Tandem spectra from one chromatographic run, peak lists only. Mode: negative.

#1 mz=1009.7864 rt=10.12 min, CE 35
ProductMz|rel_int
136.068|0.72
137.937|0.78
239.952|0.99
261.057|1.00
339.319|0.97

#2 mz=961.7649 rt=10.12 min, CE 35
ProductMz|rel_int
113.099|0.50
119.135|0.48
161.194|0.82
163.116|0.60
173.148|0.63
197.963|0.65
348.106|0.76
399.935|0.89
428.015|0.70
462.263|0.90
551.005|0.86
650.299|1.00
651.922|0.82
915.741|0.88

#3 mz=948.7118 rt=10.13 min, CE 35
ProductMz|rel_int
103.878|0.43
109.079|0.56
112.948|0.44
170.947|0.59
267.120|0.77
278.997|0.79
352.749|0.73
360.676|0.84
869.805|1.00

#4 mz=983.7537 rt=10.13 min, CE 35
ProductMz|rel_int
102.124|0.50
104.037|0.42
118.910|0.48
120.047|0.53
127.996|0.52
129.104|0.48
133.847|0.69
162.086|0.65
181.827|0.66
532.795|0.89
704.918|0.88
883.252|1.00

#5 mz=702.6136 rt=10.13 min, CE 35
ProductMz|rel_int
236.732|0.76
335.254|0.99
381.432|0.82
467.720|1.00

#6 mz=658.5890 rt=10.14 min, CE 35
ProductMz|rel_int
375.237|0.14
462.284|0.11
480.295|1.00
594.379|0.03
612.392|0.54

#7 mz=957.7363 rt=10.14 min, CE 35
ProductMz|rel_int
127.056|0.46
132.095|0.52
160.885|0.57
174.170|0.71
219.976|0.70
309.783|0.67
349.702|0.64
559.996|0.76
676.533|0.78
822.582|0.97
912.644|1.00

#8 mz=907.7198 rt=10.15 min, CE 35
ProductMz|rel_int
100.882|0.37
133.983|0.51
177.872|0.52
182.920|0.51
185.075|0.51
392.780|0.69
513.873|0.73
784.885|0.73
862.623|1.00

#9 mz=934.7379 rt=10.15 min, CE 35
ProductMz|rel_int
136.090|0.68
251.036|0.82
318.314|0.93
337.221|0.91
480.875|1.00
756.681|0.95

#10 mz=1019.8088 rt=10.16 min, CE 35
ProductMz|rel_int
108.967|0.51
184.049|0.93
212.936|0.82
326.132|0.92
474.150|0.88
571.020|0.90
636.037|0.88
686.524|0.97
910.396|1.00

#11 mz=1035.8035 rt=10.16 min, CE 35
ProductMz|rel_int
103.100|0.57
119.071|0.54
240.798|0.89
318.048|0.95
612.352|1.00

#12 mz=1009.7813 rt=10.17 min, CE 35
ProductMz|rel_int
105.016|0.60
135.173|0.75
189.037|1.00
210.930|0.93

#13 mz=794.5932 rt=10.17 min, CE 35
ProductMz|rel_int
100.933|0.91
100.936|0.18
109.057|0.15
115.920|0.36
158.975|1.00
198.172|0.27
362.170|0.31
378.761|0.28
437.120|0.37
445.942|0.35
481.117|0.30
519.977|0.30
657.546|0.31
688.692|0.34

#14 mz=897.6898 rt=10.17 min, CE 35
ProductMz|rel_int
144.126|0.27
144.989|0.21
322.851|0.28
562.244|0.32
814.699|0.36
851.575|1.00

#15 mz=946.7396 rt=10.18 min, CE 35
ProductMz|rel_int
115.106|0.61
126.055|0.56
132.958|0.65
147.140|0.65
156.154|0.88
195.952|0.75
213.976|0.79
311.092|0.81
483.716|1.00

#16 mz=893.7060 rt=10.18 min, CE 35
ProductMz|rel_int
96.087|0.09
115.880|0.09
133.837|0.10
163.078|0.11
176.036|0.12
260.811|0.14
438.078|0.13
453.364|0.12
626.313|0.14
777.042|0.13
849.573|1.00

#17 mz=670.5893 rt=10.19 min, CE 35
ProductMz|rel_int
115.048|0.27
156.137|0.28
182.821|0.28
670.587|1.00

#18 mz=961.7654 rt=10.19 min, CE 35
ProductMz|rel_int
121.979|0.66
128.825|0.69
162.076|0.80
172.981|0.76
174.985|0.71
175.853|0.71
212.958|0.73
233.028|0.87
267.185|0.93
281.248|0.93
322.354|0.84
325.315|0.96
601.158|0.89
730.571|1.00

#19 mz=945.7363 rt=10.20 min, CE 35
ProductMz|rel_int
112.111|0.50
112.985|0.97
113.096|0.52
142.144|0.67
173.791|0.67
178.134|0.80
472.928|0.89
512.282|0.89
535.666|0.87
541.289|1.00

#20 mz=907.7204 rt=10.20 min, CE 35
ProductMz|rel_int
115.939|0.43
167.138|0.79
196.832|0.82
281.767|0.70
370.953|0.79
480.692|0.86
543.410|0.70
609.944|0.72
862.628|1.00
884.497|0.75

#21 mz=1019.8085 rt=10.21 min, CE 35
ProductMz|rel_int
106.085|0.53
130.033|0.69
157.031|0.70
169.154|0.79
231.899|0.86
233.873|0.85
449.491|0.87
477.708|0.83
513.757|1.00

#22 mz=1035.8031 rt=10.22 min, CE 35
ProductMz|rel_int
100.018|0.53
104.927|0.41
186.070|0.72
225.120|0.80
334.220|0.96
422.347|0.87
547.163|0.81
588.067|1.00
637.374|0.82
892.149|0.94
922.681|0.88
936.657|0.99
1015.939|0.89

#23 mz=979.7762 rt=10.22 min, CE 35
ProductMz|rel_int
109.966|0.03
142.129|0.04
161.964|0.04
172.923|0.04
178.069|0.04
281.247|0.08
355.414|0.05
356.297|0.05
362.934|0.05
480.000|0.06
541.409|0.05
624.655|0.06
933.667|1.00

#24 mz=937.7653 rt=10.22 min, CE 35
ProductMz|rel_int
99.072|0.03
137.091|0.03
159.103|0.03
285.773|0.04
347.915|0.04
359.020|0.04
376.461|0.04
390.229|0.04
402.149|0.04
432.195|0.04
762.289|0.04
891.620|1.00

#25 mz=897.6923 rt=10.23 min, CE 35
ProductMz|rel_int
98.014|0.14
107.146|0.17
128.109|0.17
180.097|0.20
299.320|0.25
303.929|0.24
309.964|0.25
338.684|0.25
406.724|0.29
408.799|0.21
645.303|0.30
649.031|0.34
674.685|0.26
851.575|1.00

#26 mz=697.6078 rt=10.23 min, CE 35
ProductMz|rel_int
98.995|0.80
171.114|0.86
221.153|0.92
360.328|0.86
444.829|0.95
661.345|1.00

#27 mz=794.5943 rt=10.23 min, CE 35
ProductMz|rel_int
100.933|0.87
115.920|0.44
129.021|0.22
130.152|0.25
148.142|0.19
158.975|1.00
369.925|0.29

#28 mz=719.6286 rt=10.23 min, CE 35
ProductMz|rel_int
84.009|0.13
235.891|0.11
236.227|0.10
247.145|0.12
276.932|0.11
306.306|0.11
336.292|0.10
363.902|0.12
381.316|0.12
563.264|0.12
627.523|0.75
655.553|0.24
673.364|0.15
673.565|1.00

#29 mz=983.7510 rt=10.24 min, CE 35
ProductMz|rel_int
120.083|0.63
123.109|0.71
159.051|0.78
160.014|0.91
187.038|0.94
222.967|0.81
278.791|0.87
284.035|0.93
522.521|0.99
663.965|0.93
728.163|1.00

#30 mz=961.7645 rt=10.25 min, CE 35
ProductMz|rel_int
99.988|0.52
121.073|0.70
134.962|0.73
154.916|0.61
159.157|0.66
176.040|0.77
234.176|0.90
303.909|0.76
461.318|1.00

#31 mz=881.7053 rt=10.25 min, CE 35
ProductMz|rel_int
94.942|0.12
97.898|0.15
114.903|0.17
148.921|0.18
155.033|0.25
190.809|0.24
211.155|0.26
604.992|0.26
666.838|0.26
701.558|0.59
703.559|0.71
705.060|0.27
745.605|0.66
835.658|1.00

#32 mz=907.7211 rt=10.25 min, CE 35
ProductMz|rel_int
133.149|0.58
152.174|0.72
189.034|0.66
320.269|0.81
413.450|0.74
415.925|0.84
538.083|0.79
862.632|1.00

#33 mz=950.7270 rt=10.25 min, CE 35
ProductMz|rel_int
98.958|0.61
101.117|0.49
113.994|0.57
195.178|0.86
211.918|0.91
211.947|0.78
215.828|0.75
217.135|0.80
435.072|0.93
454.422|1.00
475.702|0.78
946.907|0.91

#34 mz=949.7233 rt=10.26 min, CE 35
ProductMz|rel_int
163.084|0.72
179.230|0.72
256.831|0.91
494.230|1.00

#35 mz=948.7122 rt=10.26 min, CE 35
ProductMz|rel_int
162.001|0.63
163.950|0.74
226.792|0.90
312.740|0.89
423.170|0.92
881.127|1.00

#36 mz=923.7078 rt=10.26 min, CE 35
ProductMz|rel_int
107.858|0.18
111.015|0.21
138.008|0.27
191.813|0.26
370.060|0.35
437.934|0.34
510.592|0.37
563.290|0.34
744.608|0.51
745.611|1.00
775.745|0.40
877.705|0.67

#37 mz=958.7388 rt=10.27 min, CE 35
ProductMz|rel_int
108.123|0.19
155.980|0.23
167.840|0.25
231.934|0.29
304.927|0.31
361.431|0.30
759.945|0.32
822.586|1.00
844.574|0.37
912.644|0.55

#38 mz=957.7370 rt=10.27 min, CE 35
ProductMz|rel_int
134.859|0.19
236.093|0.21
255.834|0.25
288.196|0.36
306.205|0.27
336.335|0.24
351.216|0.25
359.273|0.28
417.690|0.26
681.063|0.28
727.682|0.24
779.542|0.59
821.584|0.37
911.646|1.00

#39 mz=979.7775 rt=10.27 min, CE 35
ProductMz|rel_int
101.860|0.06
117.111|0.07
120.923|0.06
152.831|0.06
173.066|0.07
281.247|0.23
402.054|0.08
412.366|0.11
430.753|0.11
437.358|0.08
457.652|0.10
507.308|0.09
801.574|0.21
933.668|1.00

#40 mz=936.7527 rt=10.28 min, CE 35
ProductMz|rel_int
96.006|0.59
96.886|0.53
104.847|0.56
112.116|0.59
120.853|0.63
132.038|0.68
142.092|0.76
210.848|0.90
248.170|0.96
326.878|0.91
377.900|1.00
386.717|0.98

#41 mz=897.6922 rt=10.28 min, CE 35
ProductMz|rel_int
93.856|0.28
94.905|0.29
95.919|0.28
106.005|0.31
107.851|0.35
108.965|0.32
109.947|0.40
375.845|0.59
394.252|0.59
750.816|0.55
851.577|1.00

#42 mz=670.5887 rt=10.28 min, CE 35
ProductMz|rel_int
164.010|0.89
164.192|0.93
193.998|0.90
213.909|1.00
326.194|0.90
326.217|0.92
333.005|0.94
339.245|0.90
624.003|1.00

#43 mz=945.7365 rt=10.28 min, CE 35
ProductMz|rel_int
109.058|0.59
112.985|0.64
121.105|0.58
128.162|0.72
172.873|0.78
173.079|0.84
186.879|0.86
195.863|0.71
215.854|0.79
229.924|0.72
325.282|1.00
819.576|0.99
826.222|0.98
863.893|0.85

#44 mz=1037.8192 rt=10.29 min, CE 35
ProductMz|rel_int
124.162|0.54
143.081|0.72
144.997|0.70
174.103|0.72
178.058|0.89
242.769|0.77
369.921|0.83
389.683|0.74
402.364|1.00
403.861|0.77
421.050|0.75
436.850|0.85
439.662|0.78
574.738|0.90

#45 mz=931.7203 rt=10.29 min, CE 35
ProductMz|rel_int
101.933|0.08
137.002|0.09
140.029|0.10
180.084|0.11
212.105|0.11
379.087|0.12
777.551|0.20
795.562|1.00
867.600|0.16

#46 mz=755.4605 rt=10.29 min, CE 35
ProductMz|rel_int
108.873|0.05
166.000|0.04
203.183|0.05
205.244|0.07
207.769|0.05
215.825|0.05
311.130|0.06
479.158|0.06
512.508|0.05
577.314|0.09
577.358|0.89
619.404|0.46
630.618|0.06
709.454|1.00

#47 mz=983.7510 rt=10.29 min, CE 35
ProductMz|rel_int
112.034|0.43
137.087|0.53
144.085|0.49
150.937|0.51
288.314|0.62
867.339|0.70
937.677|1.00

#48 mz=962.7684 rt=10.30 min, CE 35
ProductMz|rel_int
110.927|0.30
124.864|0.26
138.174|0.29
150.975|0.35
204.203|0.42
259.038|0.36
298.900|0.38
367.162|0.43
394.886|0.49
397.408|0.37
614.538|0.40
734.768|0.53
776.535|0.43
794.560|1.00

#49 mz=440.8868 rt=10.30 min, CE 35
ProductMz|rel_int
68.057|0.05
88.095|0.05
93.019|0.04
108.986|0.04
146.960|0.30
165.161|0.05
174.955|1.00
186.868|0.05
203.025|0.04
215.171|0.05
287.108|0.05
304.913|1.00
366.660|0.05

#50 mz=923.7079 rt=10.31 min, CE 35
ProductMz|rel_int
96.930|0.21
137.934|0.28
159.117|0.32
177.023|0.33
223.867|0.33
376.875|0.48
389.385|0.42
419.109|0.48
743.607|0.51
744.604|0.77
745.605|0.98
799.036|0.46
841.256|0.45
877.703|1.00

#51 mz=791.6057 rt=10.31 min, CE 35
ProductMz|rel_int
267.824|0.07
444.195|0.08
566.539|0.07
627.519|0.27
655.550|1.00
701.523|0.06
745.401|0.09
745.600|0.52

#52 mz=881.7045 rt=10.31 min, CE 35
ProductMz|rel_int
132.168|0.18
140.012|0.17
140.099|0.19
175.938|0.20
285.229|0.21
335.390|0.23
367.072|0.25
423.689|0.21
423.828|0.27
701.558|0.33
702.560|0.40
703.560|0.85
745.605|0.79
835.657|1.00

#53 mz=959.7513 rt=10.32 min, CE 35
ProductMz|rel_int
96.959|0.38
153.869|0.32
280.127|0.43
281.247|1.00
448.138|0.41
823.587|0.58
893.720|0.46
900.484|0.46

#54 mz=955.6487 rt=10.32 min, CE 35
ProductMz|rel_int
179.078|0.03
270.022|0.04
289.831|0.04
759.526|0.05
761.500|0.07
777.544|0.45
819.582|0.22
866.271|0.05
909.646|1.00

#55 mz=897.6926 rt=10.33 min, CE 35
ProductMz|rel_int
104.133|0.11
187.869|0.19
249.953|0.21
295.902|0.22
372.342|0.23
568.523|0.20
589.091|0.21
844.969|0.23
851.575|1.00

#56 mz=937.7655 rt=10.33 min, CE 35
ProductMz|rel_int
336.185|0.04
380.917|0.04
547.232|0.03
550.692|0.03
717.940|0.04
733.936|0.04
743.498|0.04
759.523|0.11
801.576|0.05
891.620|1.00

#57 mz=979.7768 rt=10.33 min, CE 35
ProductMz|rel_int
137.907|0.04
178.998|0.05
199.007|0.04
245.018|0.05
254.864|0.06
281.247|0.11
289.220|0.05
352.819|0.05
356.117|0.06
626.228|0.05
695.743|0.06
801.573|0.18
933.668|1.00
954.605|0.06

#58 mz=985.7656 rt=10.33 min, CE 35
ProductMz|rel_int
100.123|0.53
110.024|0.50
115.060|0.51
119.856|0.49
306.161|1.00
330.865|0.76
510.021|0.93
589.986|0.82

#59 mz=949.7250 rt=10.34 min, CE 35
ProductMz|rel_int
118.992|0.51
184.100|0.61
238.867|0.65
260.845|0.61
279.059|0.61
281.247|1.00
501.578|0.71

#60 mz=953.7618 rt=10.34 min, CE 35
ProductMz|rel_int
160.127|0.43
163.185|0.38
174.168|0.34
190.076|0.40
205.945|0.40
255.049|0.42
255.231|0.92
269.831|0.41
281.248|1.00
324.110|0.53
344.025|0.44
432.086|0.47
698.469|0.50
874.609|0.50

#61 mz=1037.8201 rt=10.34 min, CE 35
ProductMz|rel_int
128.026|0.61
129.154|0.65
158.182|0.78
160.962|0.70
205.253|0.80
216.879|1.00
250.174|0.83
254.090|0.93
409.675|0.85
975.447|0.95

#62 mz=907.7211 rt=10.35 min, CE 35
ProductMz|rel_int
103.863|0.46
108.148|0.49
158.909|0.70
193.138|0.66
194.238|0.64
349.232|0.91
357.252|0.72
756.647|0.80
816.702|1.00
892.846|0.71

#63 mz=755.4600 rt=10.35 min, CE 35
ProductMz|rel_int
110.035|0.03
124.066|0.04
129.979|0.04
160.874|0.04
171.160|0.04
274.098|0.06
497.091|0.06
577.358|1.00
619.404|0.37
667.921|0.06
709.455|1.00

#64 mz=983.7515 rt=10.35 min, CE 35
ProductMz|rel_int
152.839|0.65
167.085|0.61
185.808|0.63
481.278|1.00
611.247|0.89
935.740|0.93

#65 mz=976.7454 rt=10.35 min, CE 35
ProductMz|rel_int
97.905|0.58
98.967|0.42
195.954|0.88
250.869|0.80
590.932|0.87
591.421|0.97
595.416|0.86
656.977|0.95
894.107|1.00
954.906|0.92

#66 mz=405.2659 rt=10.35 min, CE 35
ProductMz|rel_int
87.982|0.04
107.049|0.03
255.137|0.04
314.259|0.08
329.233|0.04
331.265|0.09
332.269|1.00
360.263|0.08

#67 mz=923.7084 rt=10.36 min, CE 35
ProductMz|rel_int
98.977|0.23
118.067|0.27
140.877|0.32
147.912|0.32
150.178|0.31
154.084|0.39
159.124|0.36
216.270|0.38
744.606|0.55
745.615|1.00
909.096|0.42

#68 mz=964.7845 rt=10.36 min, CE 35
ProductMz|rel_int
159.984|0.60
162.167|0.59
202.005|0.67
235.035|0.63
406.918|0.81
477.993|0.79
498.397|0.72
915.327|1.00

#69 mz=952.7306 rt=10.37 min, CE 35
ProductMz|rel_int
102.994|0.50
106.850|0.50
116.997|0.53
119.135|0.54
186.029|0.70
188.183|0.63
195.826|0.65
376.269|0.77
566.057|1.00

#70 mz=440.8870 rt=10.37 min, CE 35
ProductMz|rel_int
122.911|0.07
146.960|0.33
174.955|1.00
304.913|0.90
363.857|0.07
403.399|0.07

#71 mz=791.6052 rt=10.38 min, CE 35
ProductMz|rel_int
112.072|0.04
161.941|0.07
213.914|0.06
400.441|0.08
492.921|0.08
609.506|0.08
626.297|0.08
627.518|0.38
655.550|1.00
691.027|0.07
699.556|0.11
745.398|0.14
745.600|0.72
787.781|0.09

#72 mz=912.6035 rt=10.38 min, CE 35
ProductMz|rel_int
150.924|0.04
427.095|0.04
477.937|0.04
558.151|0.04
689.501|0.05
699.624|0.04
745.510|0.11
776.548|0.33
866.597|1.00

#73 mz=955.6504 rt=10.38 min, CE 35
ProductMz|rel_int
223.879|0.03
246.050|0.03
371.193|0.03
464.204|0.04
672.499|0.04
776.547|0.05
777.542|0.35
802.570|0.04
819.580|0.18
909.645|1.00
936.255|0.03

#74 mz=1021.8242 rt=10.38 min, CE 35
ProductMz|rel_int
147.836|0.81
172.122|0.79
225.860|0.92
226.945|0.87
260.198|0.84
312.903|0.84
388.739|0.92
401.976|0.92
537.468|0.88
790.269|1.00
803.946|1.00
895.650|0.99
906.528|0.95
943.538|0.89

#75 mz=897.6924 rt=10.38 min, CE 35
ProductMz|rel_int
132.962|0.14
170.156|0.16
193.978|0.20
249.282|0.17
420.013|0.20
500.608|0.20
583.378|0.19
851.574|1.00

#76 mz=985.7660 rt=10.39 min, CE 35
ProductMz|rel_int
103.139|0.57
270.308|0.75
309.740|0.92
374.992|0.88
401.294|0.88
504.696|1.00
522.862|0.90
925.548|0.91

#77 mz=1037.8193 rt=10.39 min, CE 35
ProductMz|rel_int
113.889|0.37
126.977|0.42
127.026|0.44
194.882|0.54
196.183|0.54
246.088|0.63
292.327|0.65
542.893|0.67
610.549|0.68
864.933|0.83
1021.901|1.00

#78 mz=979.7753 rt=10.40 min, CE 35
ProductMz|rel_int
186.952|0.03
245.786|0.04
801.573|0.15
830.222|0.04
903.619|0.05
933.667|1.00
965.429|0.04

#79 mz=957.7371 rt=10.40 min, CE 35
ProductMz|rel_int
97.000|0.05
129.881|0.05
145.928|0.06
190.946|0.07
205.831|0.07
250.163|0.08
288.195|0.14
365.049|0.07
511.998|0.07
778.547|0.12
779.537|0.24
821.583|0.16
893.632|0.10
911.647|1.00

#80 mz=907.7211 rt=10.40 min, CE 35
ProductMz|rel_int
95.995|0.59
112.887|0.65
127.964|0.71
191.935|0.83
283.279|1.00
446.802|0.97
448.704|0.95
579.980|1.00

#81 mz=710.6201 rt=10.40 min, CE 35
ProductMz|rel_int
81.595|0.07
85.195|0.07
85.567|0.07
107.615|0.08
115.627|0.07
126.368|0.07
159.688|0.07
173.407|1.00
230.401|0.08
260.550|0.09
352.065|0.08
435.864|0.08

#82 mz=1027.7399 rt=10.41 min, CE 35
ProductMz|rel_int
130.956|0.37
134.117|0.37
184.823|0.42
259.202|0.45
262.873|0.43
456.804|0.51
678.594|0.57
891.621|1.00
979.123|0.55

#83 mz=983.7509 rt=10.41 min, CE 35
ProductMz|rel_int
124.872|0.47
201.011|0.52
218.191|0.58
255.831|0.52
338.937|0.69
348.798|0.62
832.570|0.64
937.674|1.00

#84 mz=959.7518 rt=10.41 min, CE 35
ProductMz|rel_int
99.049|0.08
152.066|0.08
177.128|0.11
281.247|1.00
293.211|0.41
294.086|0.09
418.884|0.11
488.974|0.10
655.019|0.10
708.165|0.10

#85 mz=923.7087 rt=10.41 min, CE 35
ProductMz|rel_int
94.905|0.13
118.137|0.18
122.965|0.18
166.018|0.21
176.927|0.29
243.815|0.25
255.233|0.32
356.791|0.31
408.113|0.25
513.608|0.36
743.606|0.45
744.605|0.48
745.608|1.00
877.703|0.71

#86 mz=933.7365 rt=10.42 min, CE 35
ProductMz|rel_int
110.854|0.18
255.232|0.86
281.247|1.00
293.211|0.78
407.494|0.29
411.850|0.32
411.934|0.30
437.910|0.29
490.018|0.36
704.324|0.34

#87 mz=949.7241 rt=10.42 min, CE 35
ProductMz|rel_int
127.978|0.36
263.276|0.40
281.247|1.00
293.211|0.69
488.449|0.59
896.229|0.52

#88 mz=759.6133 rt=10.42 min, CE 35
ProductMz|rel_int
112.985|0.26
201.988|0.15
221.852|0.14
252.173|0.17
312.241|0.16
382.012|0.14
467.536|0.15
527.375|0.15
532.471|0.16
536.565|0.15
623.552|0.14
627.519|1.00
652.209|0.14
759.614|0.32

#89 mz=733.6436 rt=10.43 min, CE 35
ProductMz|rel_int
103.950|0.04
131.116|0.05
139.971|0.05
171.202|0.05
201.212|0.06
217.114|0.05
346.242|0.07
347.282|0.06
405.461|0.06
627.518|1.00
648.626|0.17
669.570|0.10
687.432|0.19
687.576|0.97

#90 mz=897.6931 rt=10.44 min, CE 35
ProductMz|rel_int
120.044|0.15
136.870|0.14
266.112|0.20
279.793|0.19
334.337|0.19
413.463|0.18
505.295|0.20
572.884|0.24
608.468|0.20
851.574|1.00

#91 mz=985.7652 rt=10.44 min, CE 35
ProductMz|rel_int
101.896|0.45
268.209|0.74
486.676|1.00
573.358|0.87
742.753|0.99

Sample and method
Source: Homo sapiens
Mass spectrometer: Obitrap ID-X Tribrid
Clinical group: deceased body donor
Method: HILIC, negative ESI, metabolomics
Material: tibial bone
Decomposition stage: Fresh
Time: 2-10 days (fresh, pre-placement)
Project: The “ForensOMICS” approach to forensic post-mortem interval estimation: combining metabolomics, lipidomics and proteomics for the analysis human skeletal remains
